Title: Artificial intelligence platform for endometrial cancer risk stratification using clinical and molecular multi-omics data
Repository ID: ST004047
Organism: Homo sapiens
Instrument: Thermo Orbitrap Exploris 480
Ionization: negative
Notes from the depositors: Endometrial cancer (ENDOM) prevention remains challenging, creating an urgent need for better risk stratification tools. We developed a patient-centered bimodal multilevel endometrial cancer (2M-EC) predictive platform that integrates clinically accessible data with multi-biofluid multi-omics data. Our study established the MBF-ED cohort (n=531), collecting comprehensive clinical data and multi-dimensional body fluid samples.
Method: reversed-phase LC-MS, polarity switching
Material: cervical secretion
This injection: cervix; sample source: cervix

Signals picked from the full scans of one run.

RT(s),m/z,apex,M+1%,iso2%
220,465.199,4.3e5,24,-
220,614.303,3.8e5,66,-
221,130.059,6.7e5,-,-
222,116.972,6.2e5,-,-
223,259.112,4.6e5,-,-
224,470.669,2.3e6,39,-
224,361.117,9.4e5,14,-
224,481.660,4.6e5,46,-
224,443.124,2.6e5,-,-
225,90.010,3.5e5,-,-
225,171.066,3.1e5,-,-
226,158.939,1.4e6,-,-
226,100.934,8.3e5,-,-
226,263.107,2.6e5,-,-
227,142.066,2.7e6,9,-
227,186.056,2.6e6,11,-
227,899.095,1.2e6,137,-
227,906.423,3.3e5,135,-
227,268.059,2.7e5,-,-
227,165.019,3.9e5,-,-
228,100.934,9.7e5,-,-
228,375.130,8.3e5,25,-
229,268.007,5.3e5,-,-
229,610.320,4.3e5,66,-
229,194.046,1.1e6,9,-
229,183.030,8.4e5,-,-
229,276.145,6.6e5,16,-
230,252.088,2.8e5,-,-
231,172.015,5.9e5,-,-
232,405.143,8.2e5,20,-
232,245.151,2.9e5,-,-
233,100.934,1.2e6,-,-
233,559.273,4.2e5,22,-
233,211.059,1.4e6,8,-
233,214.033,7.4e5,-,-
233,188.093,5.0e5,-,-
233,287.045,4.8e5,16,-
234,204.028,8.1e5,-,-
234,286.031,6.5e5,-,-
234,243.171,4.4e5,-,-
234,264.049,4.2e5,-,-
234,123.033,2.8e5,-,-
235,96.970,1.3e6,-,-
235,100.934,1.4e6,-,-
235,246.135,1.1e6,12,-
235,117.929,6.3e5,-,-
235,364.026,3.5e5,-,-
237,214.108,2.6e6,11,-
237,375.130,2.0e6,19,-
237,572.902,4.7e5,20,-
237,397.112,4.4e5,-,-
237,204.067,3.3e5,-,-
237,215.140,2.8e5,-,-
238,178.051,2.0e6,11,-
238,342.044,9.4e5,-,-
238,116.972,6.8e5,-,-
238,449.170,5.1e5,-,-
238,590.913,3.6e5,23,-
238,1149.078,3.6e5,84,-
238,650.791,3.1e5,79,-
239,78.959,9.8e5,-,-
239,1138.086,6.6e5,124,-
239,758.389,6.0e5,116,-
239,200.129,3.5e5,-,-
239,765.715,2.9e5,80,-
239,96.970,1.3e6,-,-
239,87.045,9.9e5,-,-
240,302.052,1.4e6,-,-
240,103.040,1.1e6,-,-
240,201.077,4.8e5,-,-
240,243.044,4.4e5,-,-
240,99.045,2.8e5,-,-
241,320.062,1.4e6,15,-
241,240.051,6.2e5,-,-
242,257.075,7.6e5,-,-
242,230.056,5.7e5,-,-
242,991.290,4.0e5,-,-
242,991.491,3.5e5,-,-
242,991.692,2.9e5,-,-
242,150.056,2.8e5,-,-
243,194.080,2.5e6,11,-
243,216.124,1.8e6,10,-
243,111.081,1.7e6,6,-
243,100.934,1.6e6,-,-
243,270.066,9.5e5,9,-
243,117.929,7.2e5,-,-
243,83.025,6.4e5,-,-
243,152.072,6.1e5,-,-
243,181.010,6.0e5,-,-
243,276.083,5.2e5,-,-
243,882.868,4.6e5,-,-
243,367.185,4.1e5,-,-
243,336.104,3.6e5,-,-
243,128.108,3.5e5,-,-
243,286.038,3.5e5,-,-
243,215.092,2.7e5,-,-
243,201.113,6.6e5,-,-
243,493.196,6.0e5,22,-
243,715.800,4.2e5,44,-
243,170.119,4.2e5,-,-
243,477.235,2.8e5,-,-
244,263.104,1.8e6,12,-
244,121.029,1.3e6,-,-
244,428.251,3.4e5,-,-
244,617.924,2.9e5,-,-
244,296.082,2.6e5,-,-
245,165.019,2.7e6,8,-
245,210.114,4.0e5,-,-
245,288.145,3.3e5,-,-
245,451.220,3.2e5,-,-
245,110.025,2.9e5,-,-
246,115.921,1.8e6,-,-
247,261.124,7.1e5,17,-
247,612.299,5.1e5,34,-
247,103.040,1.3e6,-,-
247,295.110,3.3e5,-,-
247,421.681,2.7e5,46,-
248,273.128,3.0e6,15,4
248,96.970,1.3e6,-,-
248,355.130,5.1e5,-,-
249,435.697,3.1e5,41,-
249,537.222,2.7e5,-,-
249,202.108,4.2e5,-,-
250,243.044,4.0e5,-,-
250,498.257,3.7e5,-,-
251,73.029,8.6e5,-,-
251,137.024,3.2e5,-,-
251,1074.540,2.7e5,-,-
251,100.934,1.8e6,-,-
251,384.250,1.6e6,25,-
251,258.135,1.1e6,13,-
251,131.071,1.0e6,-,-
251,498.228,6.3e5,43,-
251,455.173,5.4e5,39,-
251,428.277,3.6e5,-,-
251,213.074,2.8e5,-,-
251,449.204,2.6e5,-,-
252,228.124,2.1e6,13,-
252,299.006,1.8e6,11,-
252,300.193,5.2e5,-,-
252,533.228,4.3e5,27,-
252,512.243,4.3e5,30,-
252,260.150,4.0e5,-,-
253,238.106,6.2e5,-,-
253,170.119,3.5e5,-,-
253,241.119,2.2e6,12,-
253,196.011,1.4e6,8,9
253,463.012,5.6e5,-,-
253,298.127,4.2e5,-,-
253,316.134,3.1e5,-,-
253,277.156,3.1e5,-,-
253,197.129,2.6e5,-,-
254,78.959,9.9e5,-,-
254,363.120,7.3e5,22,-
254,117.929,7.0e5,-,-
254,203.092,3.5e5,-,-
254,683.271,3.2e5,-,-
255,96.970,1.2e6,-,-
255,437.087,4.2e5,-,-
255,277.123,1.2e6,-,-
255,171.012,9.3e5,-,-
255,159.066,7.6e5,-,-
255,93.035,6.6e5,-,-
255,304.133,6.5e5,-,-
255,98.956,3.2e5,-,-
255,181.048,2.6e5,-,-
256,158.082,1.4e6,10,-
256,670.812,4.8e5,66,-
256,546.279,2.6e5,-,-
257,129.056,1.2e6,-,-
257,240.124,4.5e5,-,-
258,547.208,2.6e5,-,-
259,83.025,6.6e5,-,-
259,115.076,4.8e5,-,-
259,185.082,3.4e5,-,-
259,203.002,3.3e5,-,-
260,145.087,3.1e5,-,-
261,146.025,6.4e5,-,-
261,188.039,9.9e5,7,-
263,224.129,6.3e5,-,-
263,332.146,2.8e5,-,-
263,728.395,2.7e5,-,-
263,508.745,2.6e5,51,-
264,345.109,5.5e5,23,-
265,100.934,2.4e6,-,-
265,131.071,1.2e6,7,-
265,601.776,6.6e5,57,-
265,116.972,6.4e5,-,-
265,377.135,4.6e5,-,-
265,257.129,3.2e5,-,-
265,570.326,3.1e5,-,-
265,573.289,2.3e6,26,-
265,225.008,1.2e6,-,-
265,83.025,6.8e5,-,-
265,275.104,6.0e5,15,-
265,274.070,3.1e5,-,-
265,595.271,3.0e5,-,-
265,478.186,2.9e5,-,-
266,371.230,7.1e5,25,-
266,184.098,3.8e5,-,-
